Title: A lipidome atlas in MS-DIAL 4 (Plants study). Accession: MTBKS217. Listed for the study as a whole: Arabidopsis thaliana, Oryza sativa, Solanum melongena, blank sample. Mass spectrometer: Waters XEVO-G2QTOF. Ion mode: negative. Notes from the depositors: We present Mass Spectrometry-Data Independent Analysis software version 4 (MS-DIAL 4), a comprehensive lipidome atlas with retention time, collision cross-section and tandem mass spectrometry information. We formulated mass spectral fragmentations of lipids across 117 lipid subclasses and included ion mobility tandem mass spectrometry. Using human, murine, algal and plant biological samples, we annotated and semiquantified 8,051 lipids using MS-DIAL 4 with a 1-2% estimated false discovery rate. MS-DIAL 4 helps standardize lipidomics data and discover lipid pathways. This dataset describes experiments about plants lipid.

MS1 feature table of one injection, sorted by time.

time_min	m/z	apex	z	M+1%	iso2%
0.05	207.838	5.2e2	-	-	-
0.06	178.981	5.5e2	-	-	-
0.06	320.714	3.2e2	-	-	-
0.06	205.839	4.3e2	-	-	-
0.06	102.947	2.5e2	-	-	-
0.07	257.824	3.7e2	-	-	-
0.07	279.851	4.3e2	-	-	-
0.08	261.893	3.3e2	-	-	-
0.08	123.053	3.1e2	-	-	-
0.08	229.875	3.1e2	-	-	-
0.08	145.929	2.7e2	-	-	-
0.09	239.906	2.6e2	-	-	-
0.09	178.977	6.0e2	-	-	-
0.09	207.837	3.5e2	-	-	-
0.09	197.809	3.0e2	-	-	-
0.10	101.933	2.9e2	-	-	-
0.11	231.932	4.4e2	-	-	-
0.11	161.850	2.9e2	-	-	-
0.12	187.942	3.2e2	-	-	-
0.12	249.975	2.8e2	-	-	-
0.12	160.840	2.7e2	-	-	-
0.12	145.936	2.5e2	-	-	-
0.12	339.920	3.7e2	-	-	-
0.12	124.051	2.6e2	-	-	-
0.13	206.972	6.9e2	-	-	-
0.13	303.940	6.2e2	-	-	-
0.13	215.874	3.1e2	-	-	-
0.13	187.859	2.6e2	-	-	-
0.14	320.718	4.0e2	-	-	-
0.14	210.948	3.7e2	-	-	-
0.14	299.010	3.1e2	-	-	-
0.15	205.844	3.0e2	-	-	-
0.15	256.953	5.4e2	-	-	-
0.16	160.843	2.6e2	-	-	-
0.16	207.836	4.2e2	-	-	-
0.17	239.905	3.9e2	-	-	-
0.17	217.863	3.5e2	-	-	-
0.17	341.051	3.5e2	-	-	-
0.17	189.855	3.3e2	-	-	-
0.18	106.041	3.5e2	-	-	-
